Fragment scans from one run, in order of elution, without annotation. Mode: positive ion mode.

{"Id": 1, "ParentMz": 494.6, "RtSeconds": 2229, "Mz": [494.6, 494.5, 494.3, 492.3, 492.2, 464.0, 446.9, 439.4, 368.3, 364.8, 362.9, 331.7, 272.2, 270.3, 268.8, 246.9, 128.2, 104.1], "I": [999, 280, 253, 376, 253, 274, 410, 342, 308, 287, 280, 301, 397, 349, 376, 287, 335, 370]}

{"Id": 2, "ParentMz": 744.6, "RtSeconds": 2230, "Mz": [744.5, 605.6, 605.5, 604.5, 603.5, 600.5, 447.2, 351.3, 342.7, 342.5, 334.4, 306.3, 265.3, 184.1, 157.1, 135.1, 99.4, 97.1], "I": [369, 333, 701, 527, 999, 337, 226, 333, 274, 246, 234, 361, 468, 555, 218, 254, 214, 337]}

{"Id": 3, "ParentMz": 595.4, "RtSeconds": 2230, "Mz": [595.4, 592.4, 577.4, 576.6, 560.6, 560.3, 558.6, 544.3, 531.9, 528.8, 526.3, 453.3, 320.3, 301.1, 287.1, 228.1, 201.1, 119.1], "I": [999, 270, 178, 315, 178, 232, 182, 220, 178, 187, 220, 182, 211, 174, 203, 174, 182, 174]}

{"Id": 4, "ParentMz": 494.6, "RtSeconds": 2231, "Mz": [494.7, 494.6, 492.8, 492.3, 491.3, 477.3, 464.2, 447.8, 430.8, 402.8, 383.2, 382.9, 356.8, 339.2, 332.6, 276.2, 271.0, 116.1], "I": [432, 999, 442, 403, 471, 461, 403, 394, 346, 394, 490, 355, 461, 471, 567, 336, 365, 375]}

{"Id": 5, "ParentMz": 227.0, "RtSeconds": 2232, "Mz": [227.3, 227.2, 225.2, 225.1, 221.7, 218.9, 212.1, 210.1, 203.1, 197.1, 184.1, 183.1, 169.0, 159.0, 124.7, 110.8], "I": [283, 999, 318, 725, 460, 256, 239, 345, 539, 292, 433, 416, 88, 362, 442, 274]}

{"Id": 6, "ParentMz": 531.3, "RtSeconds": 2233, "Mz": [531.3, 529.4, 529.4, 529.3, 514.7, 500.3, 468.9, 391.3, 390.9, 372.1, 364.8, 360.3, 320.3, 306.9, 235.0, 222.6, 200.1, 173.0], "I": [999, 154, 99, 105, 103, 105, 124, 105, 111, 97, 99, 152, 113, 93, 97, 107, 93, 93]}

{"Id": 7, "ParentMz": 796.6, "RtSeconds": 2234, "Mz": [796.6, 796.4, 794.6, 778.6, 728.4, 727.5, 663.5, 655.6, 655.6, 655.5, 600.6, 389.3, 312.2, 203.2, 184.1, 165.1, 147.1, 105.1], "I": [999, 432, 837, 468, 594, 666, 495, 441, 585, 684, 495, 441, 450, 486, 450, 441, 558, 450]}

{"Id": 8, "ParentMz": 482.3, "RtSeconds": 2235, "Mz": [480.3, 479.2, 465.4, 458.9, 413.3, 359.0, 342.3, 341.3, 312.3, 303.3, 289.8, 235.2, 228.7, 227.0, 216.1, 175.1, 141.0, 126.0], "I": [362, 354, 389, 336, 469, 513, 433, 999, 451, 407, 424, 354, 495, 433, 398, 389, 442, 530]}

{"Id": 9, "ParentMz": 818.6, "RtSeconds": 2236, "Mz": [818.6, 818.5, 816.5, 816.5, 815.7, 815.1, 786.5, 753.5, 752.8, 606.7, 467.3, 390.9, 370.4, 341.3, 251.2, 184.1, 164.0, 125.0], "I": [999, 394, 477, 889, 541, 385, 394, 403, 578, 403, 403, 394, 477, 477, 550, 834, 752, 385]}

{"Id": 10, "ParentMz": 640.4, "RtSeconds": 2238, "Mz": [640.6, 640.4, 638.9, 577.6, 553.3, 452.8, 420.3, 401.6, 322.9, 311.3, 291.0, 283.3, 265.0, 249.7, 231.9, 227.1, 170.1, 139.8], "I": [442, 999, 193, 210, 202, 210, 197, 202, 197, 227, 227, 373, 189, 227, 189, 214, 193, 231]}

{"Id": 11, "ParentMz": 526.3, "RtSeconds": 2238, "Mz": [526.4, 526.3, 526.3, 524.4, 524.3, 485.2, 466.2, 465.2, 373.7, 351.8, 338.2, 332.9, 283.3, 227.2, 184.1, 166.1, 139.1, 123.1], "I": [474, 845, 902, 999, 245, 245, 817, 508, 257, 314, 245, 280, 268, 342, 428, 228, 257, 263]}

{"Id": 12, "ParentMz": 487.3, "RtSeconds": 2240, "Mz": [487.4, 487.4, 487.3, 487.1, 485.3, 485.3, 483.2, 467.4, 431.2, 425.3, 424.3, 343.3, 334.3, 329.2, 262.9, 222.9, 221.3, 131.1], "I": [101, 130, 999, 95, 88, 93, 99, 101, 84, 90, 84, 118, 105, 82, 88, 120, 92, 82]}

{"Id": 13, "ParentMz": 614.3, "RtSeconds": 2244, "Mz": [614.4, 611.3, 549.3, 547.4, 546.4, 545.3, 488.3, 487.3, 487.3, 447.3, 417.1, 342.3, 340.4, 290.7, 224.3, 157.5, 147.0, 104.1], "I": [351, 143, 143, 371, 999, 153, 319, 250, 472, 150, 208, 192, 156, 195, 140, 156, 267, 166]}

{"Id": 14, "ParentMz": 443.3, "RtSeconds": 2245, "Mz": [443.3, 441.8, 441.3, 441.3, 430.5, 423.7, 340.5, 316.2, 316.1, 312.2, 301.1, 291.7, 290.7, 281.7, 272.2, 158.5, 146.8, 101.0], "I": [999, 139, 127, 148, 127, 151, 112, 139, 118, 133, 127, 133, 299, 124, 124, 160, 118, 130]}

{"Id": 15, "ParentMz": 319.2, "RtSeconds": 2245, "Mz": [319.5, 319.2, 319.2, 319.1, 318.9, 317.2, 317.1, 314.0, 304.4, 300.2, 275.0, 234.4, 202.1, 134.4, 94.4], "I": [125, 999, 375, 336, 156, 640, 382, 187, 47, 312, 297, 47, 273, 47, 47]}

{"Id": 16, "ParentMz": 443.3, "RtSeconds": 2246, "Mz": [443.3, 443.2, 441.3, 406.2, 386.0, 341.2, 322.0, 307.9, 291.4, 291.2, 282.4, 268.7, 263.1, 262.8, 203.4, 168.0, 142.0, 64.8], "I": [999, 103, 172, 79, 91, 83, 113, 88, 115, 88, 125, 93, 101, 101, 93, 96, 128, 81]}

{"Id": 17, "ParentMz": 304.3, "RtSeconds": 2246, "Mz": [304.4, 304.3, 304.2, 304.2, 302.1, 294.2, 291.7, 290.7, 285.5, 281.8, 276.0, 247.2, 193.0, 168.1, 166.5, 135.9, 62.0, 56.2], "I": [184, 999, 144, 129, 147, 136, 195, 129, 136, 206, 229, 144, 147, 173, 177, 144, 159, 155]}

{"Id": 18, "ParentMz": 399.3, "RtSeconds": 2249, "Mz": [399.4, 399.3, 397.5, 397.3, 395.8, 360.3, 309.2, 301.1, 283.3, 274.2, 264.3, 262.2, 218.5, 215.2, 199.1, 176.0, 172.5, 96.1], "I": [142, 999, 97, 99, 114, 95, 80, 95, 99, 82, 93, 93, 84, 93, 86, 93, 97, 84]}

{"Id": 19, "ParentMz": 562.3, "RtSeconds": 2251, "Mz": [562.3, 559.5, 559.4, 551.9, 547.3, 546.3, 506.4, 503.3, 454.2, 310.3, 301.1, 297.0, 291.2, 271.1, 231.2, 201.1, 104.1, 94.9], "I": [999, 431, 531, 367, 412, 357, 486, 440, 311, 422, 339, 513, 486, 605, 367, 458, 403, 412]}

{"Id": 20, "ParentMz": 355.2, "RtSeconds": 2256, "Mz": [355.4, 355.3, 355.2, 350.6, 346.6, 340.4, 308.3, 302.9, 293.2, 280.2, 273.6, 267.4, 204.6, 155.1, 110.4, 99.1, 98.4, 49.0], "I": [56, 45, 999, 42, 40, 39, 103, 47, 40, 47, 55, 47, 44, 49, 52, 38, 45, 57]}

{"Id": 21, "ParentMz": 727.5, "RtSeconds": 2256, "Mz": [727.5, 662.3, 650.4, 594.3, 543.3, 524.4, 490.3, 455.3, 444.2, 431.4, 392.3, 345.7, 337.3, 317.8, 163.9, 103.1, 95.1, 82.0], "I": [999, 671, 364, 592, 328, 378, 385, 314, 307, 321, 328, 450, 557, 557, 314, 307, 321, 507]}

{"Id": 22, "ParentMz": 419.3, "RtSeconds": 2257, "Mz": [419.3, 419.3, 419.2, 419.2, 417.3, 417.2, 381.1, 287.1, 257.3, 222.9, 215.2, 184.1, 183.1, 181.1, 157.1, 147.4, 143.4, 115.4], "I": [325, 999, 383, 283, 300, 341, 233, 233, 325, 341, 316, 375, 308, 500, 241, 275, 308, 400]}

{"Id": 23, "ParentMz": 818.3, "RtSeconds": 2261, "Mz": [818.6, 816.7, 815.5, 814.7, 793.3, 682.3, 676.5, 675.5, 547.4, 546.4, 526.3, 487.3, 483.4, 294.1, 273.2, 184.1, 145.6, 64.1], "I": [368, 248, 248, 197, 194, 232, 256, 236, 271, 519, 248, 403, 178, 205, 178, 999, 174, 205]}

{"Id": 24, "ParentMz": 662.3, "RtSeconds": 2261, "Mz": [662.5, 662.3, 659.9, 596.0, 546.4, 526.3, 507.4, 490.4, 482.4, 466.2, 465.2, 449.3, 340.9, 305.1, 288.9, 249.9, 171.1, 152.3], "I": [196, 276, 234, 200, 204, 999, 238, 187, 200, 302, 425, 191, 204, 204, 213, 276, 196, 187]}

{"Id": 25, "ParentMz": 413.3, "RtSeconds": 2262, "Mz": [413.4, 413.3, 411.3, 411.2, 394.8, 369.2, 357.2, 345.2, 319.3, 297.2, 282.9, 237.4, 213.9, 197.2, 197.1, 174.9, 142.0, 125.0], "I": [456, 999, 370, 519, 307, 362, 307, 393, 330, 330, 354, 393, 401, 275, 338, 283, 315, 307]}

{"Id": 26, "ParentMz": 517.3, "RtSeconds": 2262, "Mz": [517.4, 517.3, 517.2, 515.4, 515.3, 514.4, 514.3, 477.3, 470.1, 453.1, 392.6, 360.3, 347.3, 289.2, 264.2, 254.4, 127.4, 123.1], "I": [495, 776, 405, 999, 371, 462, 644, 396, 330, 388, 305, 454, 289, 388, 339, 330, 305, 289]}

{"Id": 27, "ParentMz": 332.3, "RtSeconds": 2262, "Mz": [332.3, 330.2, 330.1, 290.7, 284.3, 278.1, 269.1, 269.0, 263.1, 259.0, 254.3, 241.3, 228.2, 162.0, 158.7, 129.1, 91.1, 87.7], "I": [999, 660, 364, 466, 381, 356, 356, 364, 347, 449, 406, 347, 381, 432, 364, 347, 381, 339]}

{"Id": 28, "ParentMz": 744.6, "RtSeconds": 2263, "Mz": [744.6, 606.6, 605.6, 605.5, 604.5, 603.6, 603.5, 565.4, 546.3, 355.2, 313.1, 194.1, 184.1, 147.0, 135.1, 121.0, 111.1, 104.1], "I": [472, 434, 467, 429, 570, 353, 999, 288, 739, 380, 288, 320, 592, 402, 288, 299, 299, 413]}

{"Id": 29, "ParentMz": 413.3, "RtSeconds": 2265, "Mz": [413.3, 413.3, 413.1, 411.1, 410.3, 395.0, 394.3, 389.2, 367.2, 352.3, 350.5, 301.1, 218.0, 209.0, 201.3, 165.9, 130.8, 125.0], "I": [319, 999, 242, 236, 230, 284, 189, 242, 254, 201, 177, 230, 319, 183, 171, 189, 177, 225]}

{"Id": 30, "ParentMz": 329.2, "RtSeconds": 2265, "Mz": [329.2, 329.2, 327.5, 327.2, 327.2, 293.3, 277.3, 259.2, 255.0, 236.6, 224.4, 201.0, 194.5, 176.8, 158.0, 129.1, 104.1, 68.7], "I": [988, 795, 659, 999, 522, 477, 454, 500, 420, 465, 465, 420, 726, 443, 454, 500, 659, 397]}

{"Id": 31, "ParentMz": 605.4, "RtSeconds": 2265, "Mz": [605.5, 605.4, 605.4, 605.3, 603.4, 603.3, 590.6, 560.9, 546.3, 466.2, 452.3, 440.8, 364.2, 299.1, 262.3, 213.1, 184.1, 155.1], "I": [375, 999, 458, 458, 991, 375, 333, 350, 624, 358, 433, 341, 491, 333, 466, 333, 375, 325]}

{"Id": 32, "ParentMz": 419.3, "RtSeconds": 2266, "Mz": [419.4, 419.4, 419.3, 419.3, 419.3, 417.2, 416.3, 410.7, 377.1, 371.3, 343.9, 333.2, 280.1, 249.5, 197.4, 150.1, 98.4, 78.3], "I": [119, 145, 132, 110, 999, 142, 103, 116, 110, 106, 122, 161, 197, 113, 106, 139, 126, 158]}

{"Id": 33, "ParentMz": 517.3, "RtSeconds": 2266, "Mz": [517.4, 517.3, 515.3, 515.3, 514.3, 511.1, 497.2, 486.7, 485.8, 484.8, 395.2, 391.2, 363.3, 339.8, 315.3, 279.0, 225.0, 159.0], "I": [999, 423, 479, 205, 195, 190, 167, 167, 297, 205, 186, 265, 167, 181, 167, 181, 242, 209]}

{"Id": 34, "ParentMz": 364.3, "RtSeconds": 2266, "Mz": [364.3, 364.2, 364.1, 362.2, 331.2, 300.9, 294.1, 275.2, 254.6, 253.1, 244.5, 243.5, 227.0, 181.0, 159.0, 127.1, 108.1, 84.3], "I": [999, 237, 192, 227, 212, 172, 267, 222, 161, 161, 282, 227, 706, 237, 469, 247, 182, 161]}

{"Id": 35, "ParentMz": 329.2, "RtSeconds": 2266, "Mz": [329.3, 329.2, 329.2, 329.0, 327.2, 327.2, 289.2, 288.3, 275.1, 240.9, 240.3, 238.1, 224.3, 206.0, 205.1, 140.1, 111.1, 72.7], "I": [267, 583, 248, 242, 999, 248, 273, 236, 267, 273, 230, 254, 230, 261, 242, 223, 254, 236]}

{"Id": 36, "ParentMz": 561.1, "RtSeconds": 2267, "Mz": [561.4, 561.2, 561.1, 560.8, 559.4, 559.1, 558.4, 552.0, 519.6, 512.9, 504.3, 495.2, 398.9, 394.6, 376.9, 345.2, 189.1, 116.1], "I": [999, 360, 829, 353, 679, 374, 333, 428, 306, 299, 292, 347, 285, 292, 279, 279, 387, 313]}

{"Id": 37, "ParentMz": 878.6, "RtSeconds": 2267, "Mz": [878.6, 849.9, 814.6, 811.6, 810.6, 801.5, 793.5, 715.4, 628.5, 627.5, 526.3, 490.3, 464.3, 330.2, 217.2, 208.0, 174.1, 104.1], "I": [999, 230, 249, 240, 271, 199, 199, 258, 212, 348, 190, 199, 185, 212, 190, 203, 226, 226]}

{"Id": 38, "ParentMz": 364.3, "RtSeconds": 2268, "Mz": [364.3, 364.3, 362.7, 362.3, 362.3, 362.2, 362.2, 349.3, 303.3, 296.2, 290.2, 278.2, 275.2, 264.5, 244.8, 227.0, 187.5, 159.0], "I": [209, 999, 215, 237, 203, 215, 265, 203, 243, 305, 248, 271, 254, 209, 277, 243, 322, 282]}

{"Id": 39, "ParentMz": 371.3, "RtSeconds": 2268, "Mz": [371.4, 371.3, 371.3, 371.2, 369.3, 369.3, 368.4, 354.3, 324.3, 308.7, 307.2, 301.1, 225.2, 199.1, 154.1, 139.2, 129.1, 101.1], "I": [415, 415, 999, 533, 356, 271, 305, 322, 364, 262, 432, 279, 339, 347, 322, 356, 271, 322]}

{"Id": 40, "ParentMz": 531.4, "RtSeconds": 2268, "Mz": [531.4, 531.4, 529.4, 529.3, 528.5, 469.8, 466.3, 466.2, 441.8, 428.5, 366.3, 365.2, 331.2, 322.7, 299.6, 277.1, 159.0, 137.1], "I": [955, 999, 690, 486, 416, 460, 389, 460, 424, 389, 442, 389, 407, 389, 398, 407, 433, 416]}

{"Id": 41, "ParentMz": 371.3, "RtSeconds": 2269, "Mz": [371.3, 369.4, 369.3, 369.2, 368.3, 330.2, 329.2, 324.3, 304.2, 301.1, 282.9, 212.1, 200.8, 188.1, 176.9, 129.1, 121.1, 111.0], "I": [999, 290, 336, 290, 282, 275, 275, 420, 267, 252, 366, 275, 282, 282, 389, 412, 397, 496]}

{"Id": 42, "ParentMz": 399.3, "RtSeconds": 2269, "Mz": [399.3, 399.2, 397.3, 380.3, 379.4, 379.3, 367.2, 359.0, 358.9, 329.3, 329.2, 301.2, 271.2, 236.1, 224.2, 222.2, 166.1, 133.0], "I": [999, 217, 203, 198, 188, 193, 198, 198, 193, 232, 217, 198, 193, 343, 357, 212, 280, 232]}

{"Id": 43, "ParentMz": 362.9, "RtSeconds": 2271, "Mz": [363.3, 363.2, 363.2, 363.2, 363.1, 361.3, 361.3, 361.2, 361.1, 315.2, 302.2, 289.2, 281.2, 261.2, 226.9, 203.5, 159.0, 104.0], "I": [705, 616, 321, 330, 357, 428, 366, 366, 473, 357, 330, 348, 339, 357, 999, 330, 562, 357]}

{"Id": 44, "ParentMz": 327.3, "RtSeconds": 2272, "Mz": [327.3, 325.2, 325.2, 325.0, 312.1, 310.3, 309.3, 303.3, 293.3, 285.3, 238.9, 226.2, 193.1, 177.0, 141.1, 135.0, 112.2, 76.6], "I": [999, 246, 110, 166, 196, 176, 186, 166, 191, 176, 151, 201, 231, 226, 206, 201, 196, 161]}

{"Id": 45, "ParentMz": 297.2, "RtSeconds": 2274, "Mz": [297.2, 297.1, 295.3, 295.2, 295.2, 283.2, 255.1, 253.7, 250.1, 232.2, 231.2, 229.0, 227.0, 221.1, 206.8, 159.0, 153.9, 93.4], "I": [999, 275, 304, 166, 326, 195, 326, 253, 166, 311, 224, 224, 188, 224, 181, 427, 188, 326]}

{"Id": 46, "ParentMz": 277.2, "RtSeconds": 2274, "Mz": [277.2, 277.1, 277.0, 275.2, 275.2, 262.1, 254.1, 236.1, 229.6, 226.0, 224.0, 184.0, 179.1, 178.3, 171.0, 149.1, 135.1, 100.1], "I": [999, 669, 275, 330, 275, 293, 348, 321, 293, 312, 302, 339, 412, 394, 302, 358, 385, 385]}

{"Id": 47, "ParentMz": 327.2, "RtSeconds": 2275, "Mz": [327.3, 327.2, 325.3, 325.3, 325.1, 325.1, 310.3, 289.9, 281.9, 247.2, 244.6, 235.4, 226.1, 221.8, 215.5, 123.9, 101.9, 62.4], "I": [999, 144, 107, 155, 152, 141, 115, 85, 115, 141, 152, 118, 115, 92, 181, 159, 159, 74]}

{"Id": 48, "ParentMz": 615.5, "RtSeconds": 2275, "Mz": [615.5, 615.5, 615.4, 600.3, 547.4, 546.4, 545.3, 523.9, 500.9, 487.3, 465.2, 329.3, 329.2, 287.5, 188.2, 184.1, 121.1, 104.1], "I": [402, 324, 331, 298, 298, 999, 324, 350, 402, 539, 467, 383, 324, 331, 292, 292, 305, 791]}

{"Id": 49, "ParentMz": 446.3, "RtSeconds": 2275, "Mz": [446.3, 444.3, 443.3, 435.8, 403.2, 385.3, 379.3, 370.3, 316.1, 309.2, 289.1, 275.1, 273.3, 271.6, 240.9, 221.4, 148.5, 147.1], "I": [999, 300, 152, 187, 187, 191, 207, 164, 183, 191, 156, 164, 160, 195, 164, 148, 215, 187]}

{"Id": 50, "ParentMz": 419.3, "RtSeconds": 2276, "Mz": [419.3, 417.3, 417.2, 416.3, 376.9, 361.2, 348.2, 337.8, 333.2, 321.1, 277.2, 271.1, 255.5, 221.1, 156.1, 155.1, 133.0, 80.3], "I": [999, 61, 75, 67, 60, 55, 67, 63, 91, 84, 91, 67, 75, 60, 63, 69, 75, 57]}

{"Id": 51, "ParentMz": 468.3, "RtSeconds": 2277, "Mz": [468.4, 468.3, 466.3, 466.3, 465.3, 465.2, 464.3, 430.8, 397.2, 269.1, 266.0, 262.1, 252.1, 246.2, 229.0, 205.0, 199.1, 184.9], "I": [199, 765, 515, 212, 999, 203, 242, 255, 173, 169, 234, 234, 303, 173, 216, 186, 251, 169]}

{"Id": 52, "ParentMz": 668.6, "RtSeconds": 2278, "Mz": [668.7, 668.6, 668.5, 668.5, 665.5, 665.4, 546.3, 488.8, 377.3, 360.6, 329.2, 327.2, 311.3, 292.9, 272.5, 258.5, 226.9, 72.4], "I": [425, 343, 649, 365, 343, 343, 440, 388, 336, 447, 619, 418, 999, 477, 395, 418, 544, 403]}

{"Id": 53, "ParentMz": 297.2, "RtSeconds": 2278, "Mz": [297.3, 297.2, 297.2, 297.1, 295.6, 295.2, 295.2, 295.2, 295.1, 273.1, 226.9, 199.6, 185.1, 161.1, 159.0, 109.1, 98.6, 90.2], "I": [205, 999, 307, 205, 214, 180, 244, 190, 249, 185, 210, 283, 200, 253, 336, 292, 171, 180]}

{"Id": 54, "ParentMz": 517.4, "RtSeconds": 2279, "Mz": [517.4, 515.8, 515.4, 485.3, 483.8, 473.2, 461.3, 451.2, 398.2, 387.3, 360.9, 344.2, 342.2, 299.2, 289.7, 142.0, 134.0, 124.1], "I": [999, 212, 293, 147, 158, 239, 220, 185, 154, 170, 143, 131, 135, 235, 154, 139, 170, 158]}

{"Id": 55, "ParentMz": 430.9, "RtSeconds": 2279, "Mz": [431.3, 431.2, 429.3, 428.4, 428.3, 427.3, 391.1, 372.1, 363.2, 332.2, 311.3, 295.2, 258.2, 229.0, 227.0, 227.0, 227.0, 105.5], "I": [999, 330, 816, 449, 312, 348, 302, 367, 403, 467, 330, 330, 321, 431, 532, 403, 816, 568]}

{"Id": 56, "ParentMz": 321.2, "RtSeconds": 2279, "Mz": [321.4, 321.2, 321.1, 319.2, 319.2, 306.3, 305.3, 303.2, 301.0, 264.3, 236.4, 221.9, 209.0, 185.2, 153.0, 103.9, 101.9], "I": [150, 300, 300, 999, 495, 292, 504, 362, 159, 318, 168, 168, 362, 362, 416, 212, 133]}

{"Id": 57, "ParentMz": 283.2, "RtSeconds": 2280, "Mz": [283.2, 281.2, 281.1, 269.2, 268.3, 264.7, 258.1, 245.2, 239.1, 236.2, 215.4, 187.1, 174.3, 171.1, 143.7, 96.7, 91.6, 67.2], "I": [999, 236, 174, 179, 170, 165, 179, 226, 236, 226, 155, 207, 245, 212, 179, 245, 203, 193]}

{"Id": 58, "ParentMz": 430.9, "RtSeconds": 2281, "Mz": [431.3, 429.3, 428.3, 413.8, 357.7, 341.2, 301.2, 298.2, 270.9, 229.0, 228.0, 226.9, 218.2, 216.0, 160.0, 160.0, 159.0, 77.8], "I": [373, 489, 203, 252, 241, 346, 280, 214, 285, 209, 225, 999, 307, 269, 291, 209, 456, 368]}

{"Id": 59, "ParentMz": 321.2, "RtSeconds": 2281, "Mz": [321.2, 321.1, 321.1, 319.2, 319.2, 319.1, 318.5, 305.7, 272.1, 263.2, 255.1, 206.2, 172.6, 119.0, 73.8], "I": [999, 238, 168, 189, 182, 245, 189, 293, 245, 238, 314, 112, 265, 272, 217]}

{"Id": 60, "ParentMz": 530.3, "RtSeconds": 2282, "Mz": [530.4, 530.3, 528.2, 527.3, 520.8, 488.4, 487.3, 450.8, 407.3, 405.9, 350.3, 305.2, 257.9, 216.1, 208.1, 192.5, 135.0, 114.0], "I": [341, 999, 460, 452, 380, 389, 563, 301, 317, 357, 309, 341, 365, 412, 373, 428, 436, 380]}

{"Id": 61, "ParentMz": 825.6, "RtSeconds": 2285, "Mz": [825.6, 825.4, 823.6, 823.5, 782.4, 770.1, 654.8, 642.6, 636.1, 620.6, 546.9, 459.3, 390.6, 333.2, 307.9, 195.0, 189.0, 151.1], "I": [999, 171, 235, 175, 183, 199, 171, 215, 199, 203, 264, 195, 191, 276, 195, 195, 191, 187]}

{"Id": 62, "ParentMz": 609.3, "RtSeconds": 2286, "Mz": [609.4, 609.3, 607.4, 606.9, 605.9, 527.3, 446.8, 434.3, 433.3, 421.3, 327.2, 278.1, 277.1, 261.5, 188.1, 159.0, 151.1, 145.0], "I": [999, 506, 528, 380, 274, 310, 331, 289, 366, 302, 324, 295, 302, 366, 359, 295, 302, 289]}

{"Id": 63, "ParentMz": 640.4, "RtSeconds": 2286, "Mz": [640.4, 638.6, 636.9, 572.4, 570.3, 527.6, 513.3, 409.3, 407.8, 368.3, 325.1, 312.3, 311.3, 283.3, 231.0, 161.1, 123.1, 71.6], "I": [999, 209, 235, 440, 204, 231, 466, 204, 324, 213, 231, 244, 209, 258, 218, 200, 200, 204]}

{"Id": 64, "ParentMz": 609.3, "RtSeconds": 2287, "Mz": [609.3, 609.3, 607.4, 607.4, 594.9, 577.5, 576.4, 572.4, 570.8, 546.3, 471.3, 433.3, 433.2, 427.3, 373.1, 309.2, 200.9, 135.0], "I": [999, 905, 343, 382, 312, 359, 406, 336, 343, 679, 359, 671, 414, 390, 320, 312, 304, 336]}

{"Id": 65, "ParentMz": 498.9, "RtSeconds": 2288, "Mz": [499.3, 497.3, 496.8, 496.3, 485.3, 468.8, 429.4, 413.3, 362.9, 355.8, 294.9, 275.5, 258.1, 227.0, 210.1, 159.0, 141.2, 92.3], "I": [363, 677, 495, 462, 413, 462, 322, 471, 339, 314, 388, 314, 363, 999, 330, 438, 322, 405]}

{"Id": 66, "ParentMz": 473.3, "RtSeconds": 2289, "Mz": [473.4, 473.3, 471.4, 471.3, 470.8, 457.4, 443.3, 433.4, 387.3, 341.1, 328.2, 323.8, 301.8, 289.0, 282.8, 169.0, 137.1, 137.0], "I": [224, 999, 307, 291, 208, 359, 203, 208, 229, 198, 323, 198, 198, 276, 265, 198, 328, 270]}

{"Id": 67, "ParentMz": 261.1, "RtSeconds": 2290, "Mz": [261.3, 261.1, 259.2, 259.1, 259.0, 247.2, 246.2, 246.1, 244.1, 229.1, 221.1, 219.8, 133.1, 131.0, 129.4, 73.0, 55.1, 46.4], "I": [117, 999, 283, 450, 266, 358, 291, 233, 283, 216, 241, 341, 316, 341, 308, 366, 358, 366]}

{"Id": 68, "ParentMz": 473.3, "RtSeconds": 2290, "Mz": [473.4, 473.3, 473.3, 471.3, 471.3, 470.3, 456.3, 453.4, 415.2, 347.3, 344.1, 269.0, 205.1, 184.5, 172.1, 149.1, 137.0, 87.2], "I": [313, 999, 251, 558, 257, 245, 343, 313, 251, 251, 294, 251, 288, 288, 282, 239, 282, 251]}

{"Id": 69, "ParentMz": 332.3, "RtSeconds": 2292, "Mz": [332.3, 332.3, 332.2, 332.1, 330.3, 330.3, 307.1, 303.5, 303.2, 290.0, 280.9, 266.0, 251.0, 241.3, 240.3, 230.9, 228.0, 47.2], "I": [999, 427, 410, 461, 282, 435, 341, 94, 213, 273, 316, 316, 418, 265, 239, 273, 324, 410]}

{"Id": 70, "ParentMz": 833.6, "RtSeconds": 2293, "Mz": [833.7, 833.6, 785.6, 763.6, 747.1, 694.3, 667.5, 651.6, 650.6, 488.3, 487.3, 480.2, 362.2, 316.4, 226.9, 216.9, 147.0, 141.1], "I": [999, 890, 381, 445, 409, 381, 381, 390, 772, 427, 390, 418, 409, 409, 390, 500, 572, 500]}

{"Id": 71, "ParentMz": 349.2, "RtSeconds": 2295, "Mz": [349.3, 349.2, 349.2, 347.3, 347.3, 347.2, 346.2, 304.3, 279.1, 278.4, 266.3, 214.0, 210.1, 198.3, 194.1, 174.1, 141.1, 135.0], "I": [246, 223, 999, 209, 200, 153, 181, 158, 172, 163, 246, 158, 232, 181, 190, 172, 274, 200]}

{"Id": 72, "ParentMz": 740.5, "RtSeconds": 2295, "Mz": [740.5, 737.9, 737.5, 604.5, 603.5, 578.6, 577.2, 496.3, 375.7, 370.7, 351.9, 342.7, 301.2, 284.5, 234.5, 184.1, 151.2, 55.2], "I": [975, 658, 695, 999, 731, 658, 597, 585, 731, 634, 877, 621, 560, 695, 707, 731, 792, 560]}

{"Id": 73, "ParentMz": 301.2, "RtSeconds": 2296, "Mz": [301.2, 301.2, 301.1, 299.3, 299.3, 299.1, 298.2, 289.1, 285.3, 282.3, 276.9, 273.1, 218.6, 212.2, 211.1, 175.0, 145.1, 136.1], "I": [440, 269, 408, 376, 430, 408, 408, 408, 215, 440, 344, 269, 398, 999, 526, 419, 473, 516]}

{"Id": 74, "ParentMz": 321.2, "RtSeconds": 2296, "Mz": [321.2, 321.2, 319.2, 319.2, 307.3, 289.2, 252.9, 241.1, 227.1, 163.1, 119.0], "I": [251, 311, 999, 205, 357, 238, 258, 192, 172, 86, 232]}

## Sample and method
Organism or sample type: Mus musculus
Mass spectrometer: maXis
Material: intestine
Data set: Autism MIA mouse model 20140808
Tags: proteomics
